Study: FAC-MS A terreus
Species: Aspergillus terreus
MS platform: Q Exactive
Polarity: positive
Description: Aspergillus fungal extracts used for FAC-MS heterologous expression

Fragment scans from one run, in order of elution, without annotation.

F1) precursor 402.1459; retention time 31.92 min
mz = 120.045; 136.076; 159.056; 249.066; 250.069; 278.093; 296.103; 384.134; 385.138; 402.146
Relative = 56; 11; 60; 100; 9; 59; 26; 96; 11; 18

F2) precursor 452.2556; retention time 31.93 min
mz = 196.061; 225.066; 226.070; 230.118; 241.061; 244.134; 245.137; 258.149; 301.191
Relative = 29; 33; 4; 10; 4; 100; 8; 22; 13

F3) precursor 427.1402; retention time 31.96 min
mz = 107.050; 131.049; 159.044; 161.096; 179.107; 203.034; 309.076; 317.117; 335.128; 363.123
Relative = 10; 10; 23; 12; 9; 100; 22; 9; 18; 9

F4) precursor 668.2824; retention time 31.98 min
mz = 210.076; 211.080; 225.066; 226.070; 241.095; 242.103; 281.092; 325.118; 326.122; 366.124
Relative = 100; 5; 92; 9; 19; 26; 24; 84; 8; 6

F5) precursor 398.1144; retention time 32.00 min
mz = 105.034; 121.029; 122.032; 150.055; 225.066; 249.066; 265.061; 278.093; 380.103; 398.114
Relative = 29; 100; 4; 21; 9; 28; 11; 10; 4; 11

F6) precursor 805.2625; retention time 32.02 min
mz = 166.050; 198.076; 225.066; 226.070; 249.066; 278.093; 366.124; 367.127
Relative = 98; 46; 100; 8; 5; 4; 15; 4

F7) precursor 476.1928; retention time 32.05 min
mz = 173.096; 179.107; 191.107; 203.034; 293.081; 309.076; 335.128; 347.128; 353.138; 363.123
Relative = 50; 18; 100; 45; 30; 28; 39; 29; 33; 48

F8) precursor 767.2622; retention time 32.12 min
mz = 166.050; 225.066; 249.066; 261.066; 278.093; 323.117; 366.124; 367.127; 384.134; 385.138
Relative = 3; 5; 25; 7; 23; 16; 100; 9; 16; 3

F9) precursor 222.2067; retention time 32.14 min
mz = 59.050; 149.024; 177.055
Relative = 5; 100; 15

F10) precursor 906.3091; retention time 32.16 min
mz = 210.076; 211.080; 225.066; 226.069; 242.102
Relative = 100; 4; 61; 3; 12

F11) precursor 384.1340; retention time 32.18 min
mz = 249.066; 250.070; 261.066; 278.093; 279.096; 323.118; 324.121; 366.124; 367.127; 384.134
Relative = 93; 9; 19; 28; 3; 30; 4; 100; 15; 4

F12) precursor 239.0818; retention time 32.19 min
mz = 59.050; 89.060; 91.055; 105.034; 120.045; 123.081; 146.024; 163.076; 212.107; 239.082
Relative = 32; 8; 10; 100; 15; 9; 43; 95; 9; 73

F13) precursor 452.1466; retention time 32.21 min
mz = 196.061; 210.076; 225.066; 226.070; 244.133
Relative = 56; 32; 100; 7; 5

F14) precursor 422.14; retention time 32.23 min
mz = 166.050; 167.053; 180.066; 198.076; 225.066; 226.070; 373.107
Relative = 75; 3; 5; 15; 100; 7; 4

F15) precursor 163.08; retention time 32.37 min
mz = 55.055; 57.071; 83.086; 89.060; 100.025; 101.097; 105.034; 106.037; 107.071; 145.065
Relative = 11; 29; 11; 59; 11; 5; 100; 5; 11; 8

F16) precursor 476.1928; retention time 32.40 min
mz = 173.096; 191.107; 203.034; 275.070; 293.081; 309.076; 335.127; 347.128; 353.138; 363.122
Relative = 49; 100; 44; 18; 28; 28; 28; 26; 31; 40

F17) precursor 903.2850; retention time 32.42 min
mz = 196.061; 210.076; 225.066; 226.070; 228.087
Relative = 25; 53; 100; 5; 9

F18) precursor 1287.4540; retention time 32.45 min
mz = 136.076; 196.061; 210.076; 225.066; 226.069; 228.087; 279.134; 282.112; 471.156; 609.235
Relative = 5; 11; 62; 100; 7; 8; 31; 6; 11; 6

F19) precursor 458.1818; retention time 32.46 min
mz = 203.034; 275.071; 287.071; 307.097; 329.117; 347.128; 348.131; 351.086; 373.107; 391.118
Relative = 12; 19; 17; 75; 48; 100; 16; 20; 16; 26

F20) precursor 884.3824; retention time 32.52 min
mz = 196.061; 210.077; 225.066; 226.070; 228.087
Relative = 11; 53; 100; 5; 9

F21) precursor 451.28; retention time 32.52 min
mz = 196.061; 210.076; 225.066
Relative = 15; 46; 100

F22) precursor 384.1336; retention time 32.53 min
mz = 107.050; 249.066; 250.070; 261.066; 278.093; 323.118; 366.124; 367.127; 384.135
Relative = 3; 94; 7; 19; 29; 28; 100; 13; 4

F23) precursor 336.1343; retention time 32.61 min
mz = 88.076; 249.066; 261.066; 275.118; 278.093; 318.124; 319.127; 336.134
Relative = 3; 36; 8; 5; 14; 100; 15; 17

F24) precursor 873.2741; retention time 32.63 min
mz = 166.050; 196.061; 210.076; 225.066; 226.070; 228.087
Relative = 7; 26; 24; 100; 5; 9

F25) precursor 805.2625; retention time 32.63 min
mz = 166.050; 225.066; 226.070; 278.093; 366.124
Relative = 12; 100; 9; 3; 13

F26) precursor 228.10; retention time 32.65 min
mz = 182.097; 184.112; 196.061; 197.064; 210.076; 211.080; 228.102
Relative = 5; 16; 92; 6; 100; 8; 7

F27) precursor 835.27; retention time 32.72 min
mz = 70.066; 136.076; 196.061; 210.076; 225.066; 226.070; 228.087; 279.134; 366.124
Relative = 8; 3; 57; 16; 100; 7; 11; 8; 10

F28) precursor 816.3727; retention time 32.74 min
mz = 196.061; 225.066; 226.070; 249.066; 261.066; 278.093; 323.118; 366.124; 367.127; 384.134
Relative = 11; 17; 4; 22; 6; 25; 15; 100; 12; 18

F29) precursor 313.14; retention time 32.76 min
mz = 91.055; 92.058; 149.023; 163.039; 267.065
Relative = 100; 4; 45; 3; 4

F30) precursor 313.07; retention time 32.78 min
mz = 91.055; 149.024; 267.066; 313.071
Relative = 100; 46; 4; 20

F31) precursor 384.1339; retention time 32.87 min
mz = 249.066; 250.069; 261.066; 278.093; 279.096; 323.118; 324.121; 366.123; 367.127
Relative = 93; 10; 17; 26; 3; 28; 5; 100; 17

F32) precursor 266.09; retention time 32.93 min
mz = 95.086; 98.985; 121.065; 146.024; 149.060; 225.066; 248.082; 249.066; 250.070; 266.093
Relative = 4; 7; 4; 5; 4; 52; 4; 100; 9; 40

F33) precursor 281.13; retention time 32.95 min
mz = 57.071; 120.045; 134.097; 148.040; 149.024; 150.027; 151.028; 160.076; 249.066; 281.129
Relative = 9; 62; 35; 7; 64; 70; 7; 4; 29; 100

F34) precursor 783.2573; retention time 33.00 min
mz = 136.076; 249.066; 265.061; 266.064; 278.092; 323.118; 366.124; 367.128; 384.135
Relative = 3; 12; 100; 7; 14; 7; 59; 5; 11

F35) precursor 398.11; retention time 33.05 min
mz = 105.034; 121.029; 122.032; 150.055; 233.071; 249.066; 276.077; 278.093; 398.114
Relative = 25; 100; 4; 19; 3; 26; 3; 12; 11

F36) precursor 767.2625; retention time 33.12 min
mz = 198.128; 249.066; 261.066; 278.093; 323.117; 366.124; 367.127; 384.134
Relative = 4; 26; 5; 22; 12; 100; 14; 15

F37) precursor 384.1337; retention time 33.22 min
mz = 249.066; 250.070; 261.066; 278.093; 323.118; 366.124; 367.127; 384.135
Relative = 93; 7; 17; 25; 26; 100; 12; 3

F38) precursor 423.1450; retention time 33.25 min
mz = 121.029; 131.049; 155.086; 173.096; 203.034; 225.066; 317.117; 329.117; 335.128; 345.112
Relative = 8; 13; 16; 100; 19; 14; 19; 11; 8; 12

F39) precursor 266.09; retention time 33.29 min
mz = 98.985; 146.024; 225.066; 249.066; 250.069; 266.093
Relative = 4; 6; 10; 100; 8; 41

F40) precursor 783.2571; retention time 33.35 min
mz = 225.066; 249.066; 261.066; 265.061; 266.064; 278.093; 323.118; 366.124; 367.126; 384.134
Relative = 3; 13; 3; 100; 6; 16; 8; 58; 9; 13

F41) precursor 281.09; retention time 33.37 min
mz = 57.071; 58.074; 120.045; 120.081; 149.024; 150.027; 151.028; 249.066; 250.070; 281.092
Relative = 12; 6; 6; 7; 96; 100; 8; 71; 4; 89

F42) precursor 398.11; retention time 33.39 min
mz = 105.034; 121.029; 122.032; 150.055; 202.050; 249.066; 265.061; 278.093; 398.114
Relative = 20; 100; 3; 18; 5; 21; 4; 10; 11

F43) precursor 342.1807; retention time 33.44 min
mz = 69.071; 130.065; 144.081; 170.060; 182.060; 198.128; 199.131; 238.123; 274.119; 286.119
Relative = 24; 51; 5; 18; 7; 100; 8; 8; 7; 27

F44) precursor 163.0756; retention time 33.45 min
mz = 55.055; 57.071; 83.086; 89.060; 100.025; 105.034; 106.037; 107.071; 145.065; 163.076
Relative = 9; 27; 11; 56; 9; 100; 6; 11; 7; 62

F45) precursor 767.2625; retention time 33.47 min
mz = 249.066; 261.066; 278.093; 323.118; 366.123; 367.127; 384.134; 385.138
Relative = 24; 7; 29; 15; 100; 12; 21; 3

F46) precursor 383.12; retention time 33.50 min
mz = 105.034; 107.050; 136.076; 249.066; 261.066; 278.093; 323.118; 366.123
Relative = 4; 5; 6; 89; 21; 38; 26; 100

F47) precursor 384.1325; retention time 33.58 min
mz = 107.050; 249.066; 250.070; 261.066; 278.093; 279.096; 323.118; 366.124; 367.127; 384.135
Relative = 5; 97; 9; 22; 81; 9; 27; 100; 16; 10

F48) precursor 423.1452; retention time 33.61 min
mz = 121.029; 131.049; 155.086; 173.096; 203.034; 225.066; 317.117; 329.117; 345.112; 363.123
Relative = 7; 12; 16; 100; 17; 14; 18; 9; 11; 7

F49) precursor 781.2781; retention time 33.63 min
mz = 132.081; 249.066; 278.093; 279.096; 292.108; 323.118; 366.124; 380.139; 384.134; 398.150
Relative = 17; 10; 100; 7; 13; 14; 39; 28; 22; 5

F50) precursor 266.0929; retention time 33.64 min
mz = 98.985; 225.066; 248.082; 249.066; 250.070; 266.093
Relative = 8; 12; 3; 100; 8; 42

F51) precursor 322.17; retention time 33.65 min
mz = 157.050; 205.086; 222.113; 248.128; 260.129; 260.165; 276.160; 286.144; 304.155; 305.158
Relative = 24; 13; 5; 8; 24; 6; 7; 9; 100; 10

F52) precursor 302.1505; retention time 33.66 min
mz = 185.071; 198.128; 200.107; 201.115; 223.123; 229.061; 239.118; 240.233; 246.088; 284.140
Relative = 100; 59; 31; 18; 15; 8; 32; 15; 32; 13

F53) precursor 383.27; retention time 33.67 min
mz = 238.098; 248.082; 249.066; 250.098; 261.066; 278.093; 323.118; 366.123
Relative = 5; 3; 43; 4; 9; 100; 12; 57

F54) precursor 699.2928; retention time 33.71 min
mz = 86.061; 210.066; 229.085; 239.118; 242.092; 266.129; 278.093; 298.155; 366.124; 384.134
Relative = 18; 14; 14; 18; 52; 14; 79; 100; 30; 19

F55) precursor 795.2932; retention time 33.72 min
mz = 91.055; 132.081; 146.060; 251.082; 261.066; 292.108; 323.118; 380.140; 381.143; 398.151
Relative = 14; 76; 9; 5; 8; 63; 35; 100; 12; 19

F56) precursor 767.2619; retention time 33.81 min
mz = 238.098; 249.066; 278.093; 279.096; 323.118; 366.124; 367.127; 384.134
Relative = 4; 8; 100; 7; 3; 29; 3; 21

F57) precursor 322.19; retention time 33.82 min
mz = 157.050; 205.086; 222.113; 248.128; 260.128; 260.165; 276.160; 286.144; 304.155; 305.158
Relative = 5; 13; 4; 8; 25; 5; 8; 11; 100; 10

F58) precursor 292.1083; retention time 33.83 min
mz = 99.045; 120.045; 146.060; 147.064; 161.071; 233.071; 249.066; 251.082; 261.066; 292.108
Relative = 14; 12; 100; 4; 5; 10; 11; 13; 33; 56

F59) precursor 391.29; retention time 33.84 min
mz = 57.071; 71.086; 106.029; 120.081; 149.023; 150.027; 167.034; 225.066; 225.102; 226.070
Relative = 4; 6; 5; 4; 100; 5; 3; 80; 4; 44

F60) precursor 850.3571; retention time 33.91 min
mz = 196.061; 210.076; 211.080; 225.066; 249.066; 278.093; 279.096; 323.118; 366.123; 384.134
Relative = 15; 74; 9; 24; 18; 100; 10; 15; 99; 35

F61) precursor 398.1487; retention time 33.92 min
mz = 91.055; 132.081; 146.060; 251.082; 261.066; 292.108; 323.118; 324.122; 380.140; 398.151
Relative = 28; 100; 31; 7; 20; 49; 47; 6; 39; 13

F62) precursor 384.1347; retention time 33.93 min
mz = 238.098; 249.066; 250.070; 250.098; 261.066; 278.093; 279.096; 323.118; 366.124; 367.127
Relative = 5; 54; 4; 6; 10; 100; 8; 15; 62; 8

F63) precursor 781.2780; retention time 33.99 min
mz = 132.081; 249.066; 278.093; 279.097; 292.108; 323.118; 366.124; 380.140; 384.135; 398.150
Relative = 25; 13; 100; 7; 22; 19; 53; 36; 25; 6

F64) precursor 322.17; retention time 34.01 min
mz = 157.050; 205.086; 248.128; 260.128; 260.165; 276.160; 286.144; 304.155; 305.158; 322.165
Relative = 17; 15; 9; 27; 5; 8; 9; 100; 9; 12

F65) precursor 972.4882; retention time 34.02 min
mz = 249.066; 261.066; 278.093; 288.196; 323.118; 366.124; 367.127; 384.135
Relative = 15; 4; 37; 9; 12; 100; 9; 29

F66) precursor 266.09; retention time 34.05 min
mz = 98.984; 225.066; 249.066; 250.070; 266.093
Relative = 5; 11; 100; 7; 40

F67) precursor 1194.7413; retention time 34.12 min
mz = 270.185; 288.196; 355.201; 373.212; 387.264; 415.260; 454.271; 472.281; 500.277; 543.354
Relative = 20; 100; 15; 27; 17; 11; 23; 53; 10; 12

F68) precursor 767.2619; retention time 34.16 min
mz = 249.066; 261.066; 278.093; 323.118; 366.124; 367.127; 384.135
Relative = 25; 6; 37; 15; 100; 12; 20

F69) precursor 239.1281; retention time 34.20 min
mz = 59.050; 91.055; 105.034; 106.037; 123.081; 163.076; 164.079
Relative = 14; 4; 91; 5; 5; 100; 6

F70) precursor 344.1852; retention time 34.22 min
mz = 107.050; 108.053; 131.049; 173.096; 174.100; 191.107; 192.110; 255.102; 291.138; 309.149
Relative = 100; 4; 4; 82; 6; 64; 4; 7; 14; 10

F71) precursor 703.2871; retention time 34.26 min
mz = 130.066; 184.112; 225.066; 242.045; 366.122; 383.102; 407.140; 449.151; 450.154; 453.146
Relative = 9; 5; 15; 5; 10; 7; 5; 100; 18; 7

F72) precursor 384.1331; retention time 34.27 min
mz = 249.066; 250.070; 261.066; 278.093; 323.118; 324.122; 366.124; 367.127; 384.135
Relative = 94; 9; 16; 29; 25; 4; 100; 16; 5

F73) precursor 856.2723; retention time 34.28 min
mz = 249.066; 261.066; 278.093; 323.118; 366.124; 367.127; 384.134
Relative = 19; 4; 24; 13; 100; 9; 18

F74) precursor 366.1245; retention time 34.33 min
mz = 88.076; 248.082; 249.066; 250.070; 323.118; 366.124
Relative = 3; 5; 100; 9; 11; 65

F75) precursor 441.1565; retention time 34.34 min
mz = 105.034; 148.076; 149.060; 166.087; 173.096; 233.071; 249.066; 250.070; 276.077; 302.093
Relative = 53; 59; 30; 17; 5; 9; 100; 9; 8; 5

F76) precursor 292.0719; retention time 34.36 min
mz = 97.066; 99.045; 120.045; 146.024; 249.066; 265.061; 266.065; 274.061; 275.065; 292.072
Relative = 5; 5; 6; 10; 4; 67; 5; 100; 8; 96

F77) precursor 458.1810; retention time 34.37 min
mz = 173.096; 203.034; 287.071; 317.118; 329.117; 330.120; 335.127; 345.112; 363.123; 391.118
Relative = 86; 23; 17; 68; 100; 14; 22; 95; 19; 36

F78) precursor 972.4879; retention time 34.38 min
mz = 72.082; 249.066; 261.066; 278.093; 288.196; 323.118; 366.123; 367.127; 384.134
Relative = 3; 18; 5; 23; 9; 12; 100; 9; 28

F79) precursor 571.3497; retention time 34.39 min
mz = 72.082; 129.103; 148.076; 270.185; 288.196; 289.199; 355.201; 373.212; 387.264; 472.282
Relative = 41; 6; 14; 7; 100; 11; 4; 15; 15; 5

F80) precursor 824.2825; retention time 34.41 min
mz = 249.066; 261.066; 278.093; 323.118; 366.124; 367.127; 384.135
Relative = 25; 6; 24; 12; 100; 10; 17

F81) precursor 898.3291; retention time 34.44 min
mz = 173.096; 203.034; 317.117; 329.117; 335.128; 345.112; 363.123; 373.107; 391.118; 423.145
Relative = 48; 16; 23; 100; 12; 71; 21; 14; 83; 21

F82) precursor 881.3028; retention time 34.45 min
mz = 173.096; 203.034; 287.070; 317.117; 329.117; 335.128; 345.112; 363.123; 373.107; 391.118
Relative = 80; 22; 13; 58; 100; 22; 83; 17; 15; 36

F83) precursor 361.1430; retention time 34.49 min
mz = 259.076; 273.128; 287.071; 287.106; 301.123; 302.130; 311.107; 329.117; 330.121
Relative = 4; 3; 15; 3; 7; 5; 4; 100; 15

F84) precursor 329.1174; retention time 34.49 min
mz = 91.055; 98.985; 259.076; 273.128; 283.112; 287.071; 288.074; 301.123; 311.107; 329.117
Relative = 11; 48; 22; 6; 9; 63; 6; 12; 8; 100

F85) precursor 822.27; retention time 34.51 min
mz = 105.034; 134.060; 249.066; 250.070; 338.129; 364.108; 382.119; 383.122
Relative = 63; 15; 57; 3; 5; 8; 100; 10

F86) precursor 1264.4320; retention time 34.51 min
mz = 105.034; 249.066; 261.066; 278.093; 323.118; 366.123; 367.127; 382.119; 383.122; 384.135
Relative = 5; 29; 6; 22; 14; 100; 11; 10; 7; 33

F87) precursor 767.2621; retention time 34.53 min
mz = 249.066; 261.066; 278.093; 323.118; 366.123; 367.127; 384.135; 385.138; 423.145; 458.182
Relative = 27; 7; 28; 14; 100; 21; 20; 5; 5; 6

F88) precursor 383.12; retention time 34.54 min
mz = 105.034; 106.037; 134.060; 249.066; 250.069; 261.066; 278.093; 323.118; 366.123; 383.122
Relative = 34; 5; 14; 100; 9; 15; 24; 24; 95; 5

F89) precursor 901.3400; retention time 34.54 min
mz = 173.096; 174.100; 329.117; 330.121; 331.124; 345.112; 346.115; 391.118; 392.121; 393.124
Relative = 75; 43; 90; 100; 52; 59; 75; 61; 79; 51

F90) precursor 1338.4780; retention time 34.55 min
mz = 173.096; 203.034; 317.117; 329.117; 345.111; 361.143; 363.122; 373.107; 391.117; 423.145
Relative = 42; 13; 24; 99; 59; 16; 22; 16; 100; 46

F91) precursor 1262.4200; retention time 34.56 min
mz = 105.034; 134.060; 249.066; 338.128; 364.108; 382.117; 383.122
Relative = 32; 7; 35; 4; 5; 100; 11

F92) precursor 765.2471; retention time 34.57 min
mz = 105.034; 249.066; 250.070; 278.093; 323.118; 366.123; 367.127; 382.119; 383.122; 384.135
Relative = 21; 40; 7; 28; 14; 100; 10; 18; 15; 18

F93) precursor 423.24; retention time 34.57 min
mz = 121.029; 173.096; 174.100; 203.034; 287.071; 317.117; 318.121; 329.117; 335.128; 345.112
Relative = 9; 97; 10; 19; 15; 100; 19; 41; 9; 23

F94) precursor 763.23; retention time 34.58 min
mz = 105.034; 134.060; 249.066; 250.070; 338.129; 364.108; 382.119; 383.122
Relative = 72; 17; 66; 4; 6; 8; 100; 10

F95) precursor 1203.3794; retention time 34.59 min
mz = 105.034; 134.060; 249.066; 338.129; 364.108; 382.117; 383.122
Relative = 33; 7; 34; 4; 5; 100; 11

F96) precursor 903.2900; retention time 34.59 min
mz = 173.096; 330.120; 331.124; 332.141; 376.128; 393.125; 404.124; 419.147; 463.138; 464.141
Relative = 10; 13; 11; 10; 26; 9; 38; 17; 100; 11

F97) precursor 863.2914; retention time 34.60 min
mz = 166.050; 173.096; 203.034; 225.066; 226.071; 317.117; 329.117; 335.127; 345.112; 391.118
Relative = 27; 87; 20; 79; 57; 75; 100; 23; 83; 25

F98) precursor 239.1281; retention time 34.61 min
mz = 59.050; 91.055; 105.034; 106.037; 163.075; 164.079
Relative = 51; 3; 96; 4; 100; 6

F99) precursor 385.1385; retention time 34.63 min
mz = 105.034; 249.066; 250.070; 251.073; 261.066; 278.093; 323.118; 324.121; 366.123; 367.127
Relative = 14; 100; 37; 11; 18; 28; 24; 13; 81; 48

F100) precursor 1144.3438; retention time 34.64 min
mz = 105.034; 134.060; 249.066; 338.128; 364.108; 382.117; 383.122
Relative = 35; 8; 35; 4; 6; 100; 10

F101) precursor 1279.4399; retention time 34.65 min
mz = 105.034; 134.060; 249.066; 329.117; 345.112; 364.108; 382.117; 383.122; 391.118
Relative = 19; 4; 20; 7; 5; 3; 100; 13; 7

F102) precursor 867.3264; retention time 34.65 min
mz = 105.034; 134.060; 226.071; 249.066; 382.119; 383.123
Relative = 19; 4; 3; 18; 100; 9

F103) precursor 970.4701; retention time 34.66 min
mz = 72.082; 105.034; 249.066; 270.186; 288.196; 366.123; 373.212; 382.119; 383.122; 472.282
Relative = 29; 45; 44; 11; 52; 13; 12; 100; 29; 13

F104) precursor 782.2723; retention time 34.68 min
mz = 105.034; 134.060; 173.096; 191.107; 249.066; 338.129; 364.108; 382.119; 383.122
Relative = 52; 13; 4; 21; 52; 5; 7; 100; 9

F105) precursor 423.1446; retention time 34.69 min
mz = 121.029; 173.096; 203.034; 287.071; 301.123; 317.117; 318.121; 329.117; 335.128; 345.112
Relative = 9; 97; 17; 14; 9; 100; 13; 39; 9; 24

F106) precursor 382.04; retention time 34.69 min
mz = 105.034; 134.060; 249.066; 250.070; 338.129; 364.108
Relative = 100; 39; 89; 5; 5; 10

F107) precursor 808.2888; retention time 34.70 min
mz = 105.034; 134.060; 249.066; 364.108; 382.119; 383.122
Relative = 23; 5; 20; 3; 100; 9

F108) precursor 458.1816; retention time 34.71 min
mz = 173.096; 203.034; 287.070; 317.117; 329.117; 335.128; 345.112; 363.122; 373.107; 391.118
Relative = 79; 22; 15; 74; 100; 18; 93; 16; 14; 32

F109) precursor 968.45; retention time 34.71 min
mz = 72.082; 105.034; 134.060; 246.149; 249.066; 286.181; 331.165; 382.119; 383.122; 412.224
Relative = 18; 43; 8; 31; 42; 13; 16; 100; 10; 14

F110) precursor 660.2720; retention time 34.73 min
mz = 105.034; 106.037; 134.060; 149.024; 249.066; 250.070; 338.129; 364.108; 382.119; 383.122
Relative = 85; 4; 21; 6; 70; 9; 6; 10; 100; 19

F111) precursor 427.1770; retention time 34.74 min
mz = 105.034; 106.037; 134.060; 249.066; 250.070; 320.126; 338.128; 364.108; 382.119; 383.122
Relative = 82; 3; 23; 73; 7; 4; 7; 9; 100; 17

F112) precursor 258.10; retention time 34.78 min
mz = 106.029; 113.060; 164.079; 211.048; 212.107; 225.066; 226.071; 227.075; 229.059; 258.096
Relative = 11; 4; 4; 5; 5; 51; 100; 4; 3; 7

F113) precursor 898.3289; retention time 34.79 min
mz = 173.096; 191.107; 203.034; 317.117; 329.117; 345.112; 347.128; 363.123; 391.118; 423.145
Relative = 64; 26; 23; 27; 100; 69; 19; 46; 87; 24

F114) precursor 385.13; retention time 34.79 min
mz = 105.034; 106.037; 134.060; 249.066; 250.070; 251.073; 278.093; 323.118; 366.124; 367.127
Relative = 53; 37; 18; 100; 61; 36; 23; 21; 77; 43

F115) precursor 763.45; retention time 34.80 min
mz = 105.034; 106.037; 134.060; 249.066; 250.070; 338.129; 364.108; 382.119; 383.122
Relative = 75; 4; 19; 65; 8; 6; 8; 100; 20

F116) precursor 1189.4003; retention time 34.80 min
mz = 105.034; 134.060; 249.066; 382.118; 383.122
Relative = 15; 3; 16; 100; 11

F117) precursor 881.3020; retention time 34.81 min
mz = 173.096; 191.107; 203.034; 317.118; 329.117; 335.128; 345.112; 363.123; 373.107; 391.118
Relative = 90; 12; 28; 62; 100; 18; 80; 24; 16; 36

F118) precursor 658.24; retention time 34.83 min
mz = 105.034; 134.060; 157.050; 249.066; 250.070; 338.129; 364.108; 382.119; 383.122
Relative = 72; 20; 5; 69; 5; 5; 7; 100; 18
